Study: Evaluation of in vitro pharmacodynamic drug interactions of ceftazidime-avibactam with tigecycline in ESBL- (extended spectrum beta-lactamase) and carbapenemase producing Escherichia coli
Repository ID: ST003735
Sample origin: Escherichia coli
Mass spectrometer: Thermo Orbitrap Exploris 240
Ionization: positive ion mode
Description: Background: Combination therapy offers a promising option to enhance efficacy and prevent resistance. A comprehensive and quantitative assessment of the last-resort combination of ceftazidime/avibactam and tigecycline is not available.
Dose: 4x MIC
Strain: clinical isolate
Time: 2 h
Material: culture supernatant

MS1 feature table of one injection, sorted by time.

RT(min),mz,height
0.09,86.096,3.6e6
0.09,104.071,1.3e6
0.12,90.055,3.2e6
0.12,120.066,2.4e6
0.12,60.044,1.3e6
0.12,106.050,7.7e5
0.13,86.096,3.6e6
0.13,72.081,2.1e6
0.13,74.060,6.9e5
0.18,70.065,3.3e6
0.21,118.086,3.5e6
0.26,72.081,2.2e6
0.27,118.086,3.4e6
0.27,76.039,9.7e5
0.30,132.102,7.4e6
0.30,74.060,7.5e5
0.32,86.096,3.6e6
0.32,72.081,2.1e6
0.35,118.086,3.7e6
0.35,60.044,1.3e6
0.38,132.102,7.8e6
0.38,86.096,3.6e6
0.38,104.071,1.3e6
0.41,150.058,3.1e6
0.41,147.113,7.7e5
0.43,74.060,7.2e5
0.44,166.086,5.7e6
0.47,120.065,2.5e6
0.47,60.044,1.3e6
0.49,130.050,1.3e6
0.50,76.039,8.8e5
0.52,147.113,7.1e5
0.53,86.096,3.5e6
0.53,90.055,3.3e6
0.53,150.058,3.0e6
0.56,132.102,7.4e6
0.60,118.086,3.5e6
0.60,131.118,8.2e5
0.61,86.096,3.6e6
0.61,72.081,2.1e6
0.64,150.058,3.1e6
0.67,76.039,9.8e5
0.69,708.511,1.5e6
0.70,530.347,6.5e5
0.70,654.332,6.4e5
0.72,485.290,4.2e6
0.72,502.316,4.1e6
0.72,570.457,1.6e6
0.72,399.251,1.6e6
0.72,406.244,1.3e6
0.72,543.279,8.5e5
0.72,422.254,7.5e5
0.72,540.447,7.4e5
0.72,702.536,7.0e5
0.72,496.421,6.5e5
0.73,512.416,2.8e6
0.73,468.389,2.4e6
0.73,556.442,2.3e6
0.73,424.363,2.2e6
0.73,600.468,1.9e6
0.73,526.431,1.6e6
0.73,482.405,1.5e6
0.73,396.332,1.3e6
0.73,438.379,1.3e6
0.73,614.483,1.2e6
0.73,380.337,1.2e6
0.73,440.358,1.2e6
0.73,644.494,1.2e6
0.73,484.384,1.2e6
0.73,528.411,1.1e6
0.73,658.510,1.1e6
0.73,318.240,1.0e6
0.73,688.520,7.5e5
0.73,394.353,7.4e5
0.73,584.473,6.7e5
0.73,475.297,6.7e5
0.73,363.311,6.7e5
0.73,616.463,6.6e5
0.75,680.480,7.0e6
0.75,572.437,8.1e5
0.76,415.212,6.7e6
0.76,280.263,5.7e6
0.76,387.193,5.7e6
0.76,338.342,4.5e6
0.76,268.227,4.5e6
0.76,536.165,3.6e6
0.76,432.238,2.4e6
0.76,314.269,2.2e6
0.76,334.235,1.2e6
0.76,336.251,1.1e6
0.76,279.232,8.7e5
0.78,294.243,5.8e6
0.78,312.253,3.6e6
0.78,298.274,3.4e6
0.78,292.227,2.6e6
0.78,228.196,2.6e6
0.78,316.285,2.4e6
0.78,310.238,2.3e6
0.78,313.249,1.9e6
0.78,252.232,1.8e6
